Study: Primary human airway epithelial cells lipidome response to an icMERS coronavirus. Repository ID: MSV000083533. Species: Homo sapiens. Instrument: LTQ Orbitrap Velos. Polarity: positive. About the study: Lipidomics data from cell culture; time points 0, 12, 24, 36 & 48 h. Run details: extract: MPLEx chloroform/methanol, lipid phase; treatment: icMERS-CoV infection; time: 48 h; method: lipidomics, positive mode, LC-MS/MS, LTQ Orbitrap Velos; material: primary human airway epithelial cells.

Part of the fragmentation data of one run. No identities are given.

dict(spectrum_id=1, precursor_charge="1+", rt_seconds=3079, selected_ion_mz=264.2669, msms=[(133.160, 100), (133.907, 6), (146.104, 5), (146.936, 9), (150.109, 10), (165.098, 4), (202.201, 3), (204.206, 23), (208.187, 3), (222.198, 6), (229.032, 5), (237.197, 4), (246.124, 48), (247.213, 20)])

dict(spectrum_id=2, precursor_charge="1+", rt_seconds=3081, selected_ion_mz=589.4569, msms=[(135.178, 4), (191.209, 3), (251.279, 14), (263.285, 5), (265.270, 20), (269.303, 3), (305.381, 7), (313.287, 4), (319.290, 3), (321.360, 6), (324.304, 5), (327.390, 28), (328.298, 4), (333.296, 5), (335.383, 4), (339.411, 16), (341.383, 24), (349.249, 4), (353.376, 8), (359.403, 9), (485.523, 6), (495.512, 3), (503.277, 4), (513.553, 5), (515.628, 6), (529.630, 11), (530.461, 6), (531.439, 67), (532.493, 6), (533.414, 21), (543.526, 8), (553.600, 13), (557.484, 6), (570.663, 19), (571.554, 100), (572.509, 23)])

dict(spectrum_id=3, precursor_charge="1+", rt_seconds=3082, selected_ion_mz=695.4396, msms=[(184.072, 100), (185.076, 35), (186.077, 25), (363.169, 13), (403.200, 5), (418.223, 4), (419.234, 7), (453.181, 6), (470.410, 3), (471.189, 3), (479.231, 14), (480.241, 7), (495.261, 6), (509.242, 11), (527.252, 55), (535.294, 51), (536.299, 6), (565.308, 4), (583.314, 36), (591.356, 49), (605.370, 3), (639.380, 11), (647.419, 22), (661.424, 3)])

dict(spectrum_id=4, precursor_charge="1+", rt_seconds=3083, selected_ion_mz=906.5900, msms=[(287.016, 17), (339.014, 13), (340.310, 5), (341.357, 6), (355.053, 35), (367.383, 10), (429.113, 42), (430.181, 7), (551.490, 8), (554.629, 9), (569.164, 5), (582.671, 22), (584.793, 6), (601.678, 14), (605.836, 9), (623.041, 6), (625.681, 6), (637.712, 5), (646.550, 28), (664.782, 5), (667.404, 8), (717.596, 6), (761.752, 6), (766.992, 8), (775.652, 18), (812.761, 6), (830.795, 12), (832.479, 6), (846.715, 9), (848.738, 64), (849.832, 6), (860.807, 8), (862.584, 8), (869.887, 7), (888.660, 100), (889.685, 52)])

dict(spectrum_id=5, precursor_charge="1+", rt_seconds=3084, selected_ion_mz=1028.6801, msms=[(298.157, 3), (428.104, 12), (435.275, 3), (504.674, 3), (520.598, 4), (521.502, 10), (522.554, 17), (523.604, 9), (540.553, 4), (545.461, 3), (666.511, 3), (686.013, 3), (702.688, 6), (704.661, 8), (705.780, 5), (716.641, 5), (842.617, 4), (849.693, 4), (865.726, 4), (866.793, 8), (867.748, 6), (898.637, 6), (937.878, 4), (953.267, 7), (970.815, 11), (982.845, 9), (996.991, 3), (997.878, 9), (998.765, 5), (1010.885, 100)])

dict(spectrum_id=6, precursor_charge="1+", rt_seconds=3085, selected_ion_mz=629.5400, msms=[(265.186, 3), (271.230, 5), (272.212, 7), (273.258, 4), (339.282, 52), (340.295, 100), (341.274, 64), (347.299, 5), (611.550, 16), (612.560, 4)])

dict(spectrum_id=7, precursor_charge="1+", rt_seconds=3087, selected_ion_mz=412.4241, msms=[(175.214, 11), (184.186, 16), (191.214, 17), (204.144, 14), (213.179, 13), (243.276, 13), (247.876, 13), (271.197, 19), (285.220, 15), (299.350, 13), (301.307, 100), (302.009, 10), (306.251, 16), (311.389, 27), (325.342, 16), (328.404, 18), (335.393, 23), (341.400, 21), (351.346, 16), (354.378, 35), (356.411, 77), (368.453, 23), (371.261, 12), (376.395, 19), (377.450, 34), (382.439, 58), (383.404, 41), (385.341, 33), (393.921, 95)])

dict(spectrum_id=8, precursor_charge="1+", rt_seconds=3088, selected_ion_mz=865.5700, msms=[(203.092, 4), (324.158, 5), (402.254, 4), (521.729, 11), (523.550, 4), (527.290, 11), (539.635, 4), (552.731, 17), (582.491, 4), (583.476, 7), (603.600, 4), (604.930, 9), (605.747, 25), (609.659, 8), (640.473, 4), (680.671, 5), (693.674, 4), (699.721, 4), (730.163, 4), (731.677, 6), (732.704, 9), (733.772, 9), (734.724, 29), (735.570, 4), (753.601, 5), (770.723, 4), (788.625, 8), (789.636, 8), (793.694, 5), (807.649, 7), (822.228, 5), (829.670, 4), (846.870, 4), (847.696, 100), (848.703, 8), (856.745, 6)])

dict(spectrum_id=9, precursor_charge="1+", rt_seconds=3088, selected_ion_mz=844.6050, msms=[(184.072, 3), (252.267, 13), (264.267, 100), (282.278, 13), (490.496, 3), (502.496, 6), (504.511, 6), (520.506, 10)])

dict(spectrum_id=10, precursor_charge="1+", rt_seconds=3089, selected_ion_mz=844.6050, msms=[(264.299, 76), (502.566, 99), (504.610, 18), (520.592, 100), (659.786, 5), (682.663, 17), (826.694, 3)])

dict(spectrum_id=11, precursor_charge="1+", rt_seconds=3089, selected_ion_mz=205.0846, msms=[(95.048, 18), (119.062, 5), (121.019, 10), (123.158, 19), (132.144, 21), (135.073, 32), (135.968, 17), (146.015, 15), (149.079, 100), (161.125, 28), (163.124, 27), (164.045, 24), (187.203, 54), (188.047, 16), (194.975, 22), (201.200, 5)])

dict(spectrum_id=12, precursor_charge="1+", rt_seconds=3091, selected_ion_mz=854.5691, msms=[(184.195, 15), (221.239, 7), (222.024, 7), (323.198, 21), (352.887, 7), (428.092, 8), (439.480, 7), (459.439, 10), (484.245, 7), (486.417, 14), (505.456, 12), (559.299, 9), (577.942, 7), (617.903, 9), (642.550, 9), (650.411, 14), (657.692, 8), (675.040, 9), (685.534, 7), (686.703, 11), (693.532, 17), (706.451, 19), (729.958, 20), (736.101, 7), (738.785, 21), (739.819, 33), (758.944, 13), (778.056, 13), (778.831, 14), (783.777, 17), (794.142, 10), (795.796, 18), (796.947, 35), (810.373, 13), (836.682, 100), (837.807, 97)])

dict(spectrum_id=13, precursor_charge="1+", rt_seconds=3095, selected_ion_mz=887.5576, msms=[(93.081, 5), (106.896, 7), (116.030, 5), (184.073, 14), (283.017, 100), (284.021, 28), (285.022, 18), (289.250, 6), (351.848, 5), (382.140, 6), (434.979, 5), (502.030, 5), (543.030, 6), (553.488, 7), (561.623, 6), (604.532, 8), (605.536, 25), (627.531, 38), (629.322, 5), (718.911, 6)])

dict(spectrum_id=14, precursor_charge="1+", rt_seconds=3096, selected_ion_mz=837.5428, msms=[(184.038, 13), (480.489, 5), (499.379, 5), (524.643, 5), (577.671, 19), (579.292, 12), (585.419, 5), (595.716, 5), (628.691, 6), (651.802, 6), (652.697, 19), (654.542, 7), (663.647, 6), (669.742, 4), (676.690, 9), (677.607, 19), (678.653, 23), (692.678, 4), (699.935, 8), (704.717, 4), (705.710, 27), (706.620, 100), (707.631, 45), (721.508, 5), (722.651, 4), (723.573, 6), (725.519, 5), (730.681, 5), (777.597, 8), (778.671, 27), (779.785, 9), (783.829, 5), (791.704, 6), (802.289, 7), (819.705, 33), (820.624, 11)])

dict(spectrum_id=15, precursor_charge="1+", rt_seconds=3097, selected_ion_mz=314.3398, msms=[(295.691, 5), (296.311, 100), (297.294, 4)])

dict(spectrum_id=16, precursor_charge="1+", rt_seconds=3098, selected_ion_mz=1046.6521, msms=[(498.439, 5), (499.480, 5), (884.745, 100), (885.763, 55)])

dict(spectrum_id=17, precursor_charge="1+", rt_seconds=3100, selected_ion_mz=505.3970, msms=[(125.082, 5), (193.127, 9), (199.121, 4), (221.142, 4), (239.092, 8), (256.258, 6), (266.271, 6), (270.264, 6), (283.244, 3), (325.345, 4), (347.415, 4), (381.437, 4), (384.355, 4), (395.475, 5), (399.439, 4), (431.458, 5), (447.518, 3), (449.394, 9), (461.483, 10), (463.172, 4), (469.406, 3), (478.866, 3), (486.154, 5), (487.485, 100), (488.426, 23), (497.231, 11)])

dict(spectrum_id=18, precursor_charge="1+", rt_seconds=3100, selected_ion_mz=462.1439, msms=[(149.044, 20), (204.080, 5), (225.037, 6), (266.831, 5), (325.981, 6), (326.809, 6), (341.016, 21), (342.017, 51), (359.026, 35), (360.027, 100), (430.088, 23), (431.498, 5), (441.090, 5)])

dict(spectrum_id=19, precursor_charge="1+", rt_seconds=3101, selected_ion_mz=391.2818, msms=[(71.076, 15), (113.108, 30), (148.991, 79), (167.020, 17), (261.027, 20), (279.163, 100), (373.370, 14)])

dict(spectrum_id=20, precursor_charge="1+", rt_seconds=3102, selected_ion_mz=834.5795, msms=[(184.057, 12), (563.432, 4), (576.518, 3), (660.561, 9), (674.664, 6), (675.598, 68), (676.621, 4), (702.618, 15), (703.617, 47), (704.583, 100), (720.553, 19), (788.640, 10)])

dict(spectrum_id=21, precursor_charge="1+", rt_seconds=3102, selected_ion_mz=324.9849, msms=[(69.030, 4), (117.055, 5), (157.201, 7), (171.090, 3), (179.176, 3), (183.186, 7), (195.151, 6), (207.196, 5), (215.207, 3), (221.195, 24), (227.207, 4), (229.099, 4), (247.176, 9), (253.303, 5), (265.156, 10), (288.235, 9), (290.285, 6), (306.316, 44), (307.342, 100), (308.955, 4)])

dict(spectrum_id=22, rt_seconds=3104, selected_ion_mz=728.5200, msms=[(184.026, 100), (184.904, 6), (544.526, 3), (668.514, 20), (669.551, 10), (709.728, 4), (710.676, 5)])

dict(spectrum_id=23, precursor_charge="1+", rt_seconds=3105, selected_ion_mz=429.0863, msms=[(149.044, 32), (150.043, 9), (167.054, 8), (201.126, 14), (225.041, 5), (226.041, 4), (325.984, 5), (341.016, 16), (342.016, 51), (359.026, 29), (360.026, 100)])

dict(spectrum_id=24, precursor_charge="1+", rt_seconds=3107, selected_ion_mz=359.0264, msms=[(95.085, 100), (97.100, 40), (107.923, 27), (109.100, 57), (288.864, 33), (293.768, 34)])

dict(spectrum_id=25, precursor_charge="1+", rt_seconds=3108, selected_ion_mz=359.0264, msms=[(83.073, 4), (85.081, 4), (105.076, 7), (137.162, 7), (165.179, 4), (177.084, 6), (187.085, 6), (191.167, 8), (221.224, 10), (239.247, 100), (246.183, 3), (283.181, 3), (287.947, 3), (302.864, 6), (313.215, 5), (323.346, 8), (324.299, 4), (330.283, 4), (340.333, 15), (341.328, 47), (342.222, 9)])

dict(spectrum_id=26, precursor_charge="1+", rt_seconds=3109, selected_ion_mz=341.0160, msms=[(109.118, 4), (248.301, 4), (323.243, 6), (325.023, 100), (326.072, 22)])

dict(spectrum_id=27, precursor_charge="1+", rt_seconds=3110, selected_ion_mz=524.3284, msms=[(117.143, 7), (167.127, 4), (207.063, 6), (221.119, 14), (233.207, 5), (235.245, 4), (268.304, 5), (311.236, 12), (325.318, 5), (339.418, 3), (351.328, 6), (402.291, 6), (428.166, 5), (429.308, 100), (430.066, 5), (436.317, 3), (464.468, 6), (466.505, 4), (468.559, 3), (488.497, 5), (489.487, 5), (492.572, 5), (505.556, 14), (506.590, 69), (507.589, 32)])

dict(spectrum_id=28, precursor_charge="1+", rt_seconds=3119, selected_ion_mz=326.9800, msms=[(105.033, 1), (105.070, 1), (127.111, 1), (215.071, 1), (310.961, 1), (311.959, 1), (326.982, 100)])

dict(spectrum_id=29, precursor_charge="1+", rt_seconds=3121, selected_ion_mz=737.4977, msms=[(146.982, 4), (184.072, 100), (185.076, 15), (186.076, 8), (441.734, 3), (554.488, 34), (603.520, 3), (605.376, 3), (639.439, 20), (661.429, 6), (678.476, 15)])

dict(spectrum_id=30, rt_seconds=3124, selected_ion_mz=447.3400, msms=[(149.022, 44), (149.044, 27), (149.057, 4), (150.044, 4), (151.040, 7), (167.054, 6), (223.064, 4), (225.043, 5), (227.039, 5), (326.979, 4), (341.019, 6), (342.015, 12), (343.013, 52), (359.027, 17), (360.027, 17), (361.024, 100), (431.083, 19)])

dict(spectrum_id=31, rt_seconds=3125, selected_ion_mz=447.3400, msms=[(141.113, 13), (289.124, 20), (307.209, 6), (343.062, 4), (430.516, 5), (431.145, 100)])

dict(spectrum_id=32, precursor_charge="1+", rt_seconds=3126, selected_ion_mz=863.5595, msms=[(353.138, 5), (437.650, 4), (521.676, 6), (523.382, 5), (525.293, 5), (536.667, 3), (539.602, 5), (554.353, 5), (561.720, 5), (603.612, 77), (607.450, 5), (680.632, 3), (683.717, 6), (704.717, 4), (718.817, 4), (731.731, 21), (732.702, 100), (733.536, 9), (751.525, 7), (769.744, 4), (787.481, 3), (804.003, 4), (845.183, 10), (845.835, 67), (846.809, 15)])

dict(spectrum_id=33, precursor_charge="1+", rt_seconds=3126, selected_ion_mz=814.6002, msms=[(184.014, 99), (184.939, 6), (475.426, 4), (476.451, 5), (627.732, 6), (628.679, 11), (629.646, 100), (630.870, 3), (716.837, 3), (727.764, 3), (755.583, 6), (756.690, 4), (796.716, 19), (797.649, 4)])

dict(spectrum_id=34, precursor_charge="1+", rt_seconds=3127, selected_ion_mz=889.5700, msms=[(311.257, 3), (525.316, 4), (564.746, 4), (581.339, 5), (603.647, 9), (607.554, 8), (627.639, 7), (628.661, 9), (629.615, 93), (647.692, 11), (727.877, 3), (757.630, 26), (758.670, 100), (788.725, 6), (811.750, 3), (831.193, 8), (831.859, 13), (833.719, 4), (846.857, 3), (853.759, 5), (857.638, 3), (871.636, 55), (872.978, 4)])

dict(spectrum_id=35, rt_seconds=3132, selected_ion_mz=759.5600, msms=[(184.072, 100), (185.076, 24), (186.077, 16), (759.559, 4)])

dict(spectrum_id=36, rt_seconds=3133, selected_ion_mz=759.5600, msms=[(184.081, 100), (185.061, 31), (186.048, 19), (281.049, 4), (282.160, 3), (503.137, 3), (504.277, 7), (741.796, 5)])

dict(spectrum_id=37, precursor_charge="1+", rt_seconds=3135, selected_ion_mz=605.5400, msms=[(245.267, 3), (263.281, 4), (265.240, 19), (266.217, 14), (267.233, 7), (292.293, 3), (319.284, 5), (320.276, 9), (321.346, 7), (322.365, 6), (323.350, 3), (342.399, 5), (348.362, 6), (530.618, 7), (531.609, 5), (549.341, 100), (587.622, 6)])

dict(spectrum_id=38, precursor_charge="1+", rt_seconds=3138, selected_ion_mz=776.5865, msms=[(184.023, 48), (556.603, 30), (577.679, 10), (591.590, 18), (716.976, 3), (717.682, 17), (718.625, 100), (758.635, 9), (759.732, 4)])

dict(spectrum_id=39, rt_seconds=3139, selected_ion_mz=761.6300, msms=[(184.073, 100), (185.054, 15), (432.007, 3), (505.358, 4), (506.213, 3), (575.671, 3), (576.692, 29), (620.751, 9), (702.676, 3), (743.839, 8)])

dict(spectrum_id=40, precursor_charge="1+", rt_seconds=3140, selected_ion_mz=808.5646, msms=[(184.030, 40), (185.023, 6), (222.052, 8), (454.322, 4), (478.415, 4), (479.411, 3), (537.362, 9), (538.417, 14), (551.484, 4), (607.514, 7), (608.591, 5), (621.542, 9), (622.511, 17), (634.496, 5), (635.527, 17), (636.502, 7), (637.519, 8), (648.942, 7), (649.603, 39), (650.536, 100), (651.509, 63), (666.472, 3), (667.520, 13), (677.564, 11), (678.566, 28), (679.537, 58), (694.584, 5), (695.525, 26), (750.602, 5), (763.615, 29), (791.707, 7)])
